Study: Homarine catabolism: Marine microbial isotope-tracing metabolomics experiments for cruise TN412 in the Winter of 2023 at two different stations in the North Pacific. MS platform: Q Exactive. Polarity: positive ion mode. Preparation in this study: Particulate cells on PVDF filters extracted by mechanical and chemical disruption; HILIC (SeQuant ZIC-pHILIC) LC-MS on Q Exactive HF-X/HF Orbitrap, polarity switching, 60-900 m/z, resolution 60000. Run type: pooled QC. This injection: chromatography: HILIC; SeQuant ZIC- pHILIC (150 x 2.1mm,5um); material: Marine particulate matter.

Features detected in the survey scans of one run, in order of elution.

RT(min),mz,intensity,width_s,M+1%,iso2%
11.29,104.107,5.2e4,11,-,-
11.29,666.054,5.1e4,15,-,-
11.29,253.141,5.1e4,9,-,-
11.29,175.108,4.3e4,10,-,-
11.29,502.052,4.2e4,24,-,-
11.29,720.019,3.5e4,6,-,-
11.29,219.960,3.0e4,6,-,-
11.30,170.994,1.5e5,39,-,-
11.30,166.957,1.0e5,37,-,-
11.30,191.074,4.9e4,14,-,-
11.30,168.954,4.3e4,28,-,-
11.32,156.978,9.4e4,40,-,-
11.32,103.051,4.4e4,34,-,-
11.32,215.088,3.1e4,8,-,-
11.32,716.026,3.1e4,7,-,-
11.34,198.004,9.7e4,35,-,-
11.34,164.960,9.3e4,40,-,-
11.34,161.092,7.4e4,8,-,-
11.34,115.958,6.7e4,36,-,-
11.34,130.086,4.5e4,17,-,-
11.34,60.058,4.2e4,17,-,-
11.34,207.984,3.7e4,53,-,-
11.34,168.961,2.8e4,9,-,-
11.35,176.092,3.3e5,10,12,7
11.35,181.108,2.4e5,11,-,-
11.35,172.991,1.2e5,40,-,-
11.35,156.984,9.8e4,44,-,-
11.35,198.010,5.3e4,22,-,-
11.37,120.066,2.6e5,7,-,-
11.37,95.050,7.9e4,16,-,-
11.37,180.105,4.2e4,11,-,-
11.37,191.103,2.8e4,8,-,-
11.38,159.017,1.5e5,9,14,54
11.38,287.932,1.0e5,4,-,-
11.38,182.067,6.9e4,7,-,-
11.38,94.546,6.0e4,24,-,-
11.38,102.055,4.8e4,11,-,-
11.38,117.991,4.2e4,13,-,-
11.38,192.087,4.0e4,11,-,-
11.38,179.102,3.8e4,7,-,-
11.38,101.978,3.6e4,13,-,-
11.38,250.129,3.5e4,8,-,-
11.38,157.939,3.2e4,5,-,-
11.38,158.081,3.0e4,5,-,-
11.40,289.929,1.9e5,5,22,60
11.40,294.885,1.0e5,3,-,-
11.40,99.980,9.2e4,7,-,-
11.40,198.965,6.2e4,5,-,-
11.40,200.962,5.6e4,6,-,-
11.40,123.067,5.3e4,7,-,-
11.40,293.923,4.3e4,4,-,-
11.40,161.063,4.1e4,8,-,-
11.40,136.087,3.6e4,15,-,-
11.40,159.936,3.3e4,5,-,-
11.40,126.066,2.9e4,84,-,-
11.40,294.155,2.9e4,7,-,-
11.41,210.076,6.0e4,8,-,-
11.41,256.987,5.6e4,4,-,-
11.41,204.053,4.1e4,38,-,-
11.41,258.985,3.5e4,5,-,-
11.43,198.997,1.9e5,6,22,59
11.43,73.065,6.9e4,21,-,-
11.43,217.007,5.5e4,9,-,-
11.43,139.972,3.6e4,8,-,-
11.43,175.981,3.0e4,6,-,-
11.44,190.107,2.7e5,29,11,-
11.44,73.077,1.3e5,7,-,-
11.44,112.087,8.1e4,6,-,-
11.44,137.082,5.7e4,6,-,-
11.44,242.020,5.6e4,9,-,-
11.44,216.095,4.9e4,32,-,-
11.44,183.161,3.7e4,89,-,-
11.44,157.971,3.5e4,7,-,-
11.44,124.051,2.9e4,40,-,-
11.44,244.118,2.9e4,20,-,-
11.46,88.076,2.4e5,13,-,-
11.46,61.040,2.3e5,10,-,-
11.46,60.064,1.6e5,241,-,-
11.46,240.022,1.3e5,34,-,-
11.46,106.087,7.1e4,82,-,-
11.46,216.005,6.7e4,13,-,-
11.46,217.155,4.3e4,7,-,-
11.46,180.073,3.9e4,9,-,-
11.46,77.039,3.7e4,30,-,-
11.46,498.951,3.5e4,13,-,-
11.46,76.076,3.2e4,15,-,-
11.46,308.990,3.0e4,9,-,-
11.48,275.091,6.5e4,78,-,-
11.48,196.961,2.9e4,13,-,-
11.49,97.992,2.7e5,35,-,-
11.49,99.044,3.5e4,9,-,-
11.49,214.971,3.4e4,8,-,-
11.49,236.953,3.2e4,10,-,-
11.49,190.956,2.9e4,17,-,-
11.51,239.985,7.7e4,11,-,-
11.51,179.997,5.7e4,17,-,-
11.51,112.051,3.6e4,13,-,-
11.51,500.948,3.1e4,11,-,-
11.51,236.095,3.0e4,9,-,-
11.52,238.988,7.2e4,12,-,-
11.52,100.112,7.1e4,14,-,-
11.52,382.130,6.3e4,17,-,-
11.52,246.110,4.5e4,10,-,-
11.52,242.115,4.3e4,15,-,-
11.52,219.989,4.2e4,6,-,-
11.52,501.914,4.2e4,15,48,59
11.52,240.986,3.7e4,7,-,-
11.52,397.971,3.4e4,23,-,-
11.52,340.072,3.4e4,9,-,-
11.52,111.117,3.0e4,12,-,-
11.52,123.117,2.9e4,67,-,-
11.54,220.118,3.8e4,20,-,-
11.54,197.995,3.7e4,10,-,-
11.55,309.041,3.5e5,73,-,-
11.55,91.055,1.2e5,486,-,-
11.55,218.003,3.3e4,14,-,-
11.55,257.267,3.0e4,40,-,-
11.57,60.058,6.7e4,12,-,-
11.57,161.096,4.8e4,119,-,-
11.57,230.096,3.2e4,12,-,-
11.59,101.108,4.3e4,57,-,-
11.59,151.035,3.0e4,31,-,-
11.60,139.018,2.0e5,21,-,-
11.60,194.078,9.3e4,8,-,-
11.60,218.139,7.4e4,11,-,-
11.60,94.546,6.2e4,16,-,-
11.60,104.107,4.8e4,13,-,-
11.60,340.035,4.7e4,10,-,-
11.60,252.068,4.7e4,10,-,-
11.60,157.080,4.0e4,18,-,-
11.60,392.288,3.8e4,27,-,-
11.60,94.063,3.5e4,6,-,-
11.60,164.981,3.2e4,27,-,-
11.62,142.086,4.2e4,95,-,-
11.62,133.074,3.7e4,12,-,-
11.63,95.050,9.5e4,4,-,-
11.65,126.022,2.5e5,11,-,-
11.65,230.044,4.6e4,11,-,-
11.65,189.018,2.9e4,12,-,-
11.67,110.072,2.2e5,19,-,-
11.67,162.076,7.7e4,10,-,-
11.67,272.970,6.6e4,80,-,-
11.67,132.066,5.0e4,12,-,-
11.67,332.075,4.6e4,12,-,-
11.67,261.120,4.1e4,12,-,-
11.67,193.134,3.1e4,45,-,-
11.67,163.075,2.8e4,88,-,-
11.68,95.050,9.3e4,19,-,-
11.68,95.061,9.2e4,70,-,-
11.68,134.081,4.2e4,13,-,-
11.68,100.040,3.1e4,52,-,-
11.68,109.076,2.8e4,64,-,-
11.70,86.061,1.8e5,73,-,-
11.70,234.077,5.8e4,58,-,-
11.70,148.043,5.6e4,10,-,-
11.70,159.076,5.0e4,11,-,-
11.70,77.039,3.7e4,22,-,-
11.72,130.047,3.4e5,11,-,-
11.72,278.995,1.1e5,10,-,-
11.72,129.066,8.5e4,10,-,-
11.72,203.053,6.3e4,7,-,-
11.72,318.975,5.0e4,9,-,-
11.72,193.043,3.9e4,13,-,-
11.72,255.979,3.3e4,5,-,-
11.72,145.134,3.2e4,24,-,-
11.73,118.035,6.0e4,53,-,-
11.73,88.051,3.2e4,66,-,-
11.75,113.109,9.3e4,9,-,-
11.75,234.070,6.1e4,11,-,-
11.75,60.058,5.8e4,15,-,-
11.75,260.009,3.9e4,13,-,-
11.76,259.008,1.2e5,22,-,-
11.76,240.142,5.0e4,29,-,-
11.76,250.111,4.9e4,10,-,-
11.76,103.087,4.0e4,15,-,-
11.76,261.006,4.0e4,27,-,-
11.76,160.023,3.2e4,81,-,-
11.76,98.985,3.1e4,14,-,-
11.76,167.068,2.9e4,28,-,-
11.78,271.008,2.9e4,76,-,-
11.80,303.119,2.2e5,11,18,-
11.80,341.104,2.8e4,95,-,-
11.81,324.077,4.3e4,33,-,-
11.81,267.976,2.9e4,24,-,-
11.83,88.076,2.9e5,23,-,-
11.83,239.139,2.8e5,226,-,-
11.83,180.052,4.0e4,13,-,-
11.83,363.140,3.5e4,11,-,-
11.84,94.547,6.1e4,5,-,-
11.84,121.958,4.5e4,66,-,-
11.84,112.051,3.8e4,10,-,-
11.84,197.995,3.3e4,40,-,-
11.84,112.175,3.0e4,32,-,-
11.84,149.081,2.8e4,16,-,-
11.88,140.047,3.9e4,12,-,-
11.91,61.040,2.6e5,15,-,-
11.92,116.989,3.0e4,53,-,-
11.94,282.118,3.1e5,11,15,-
11.94,135.067,1.2e5,6,-,-
11.94,113.110,9.2e4,16,-,-
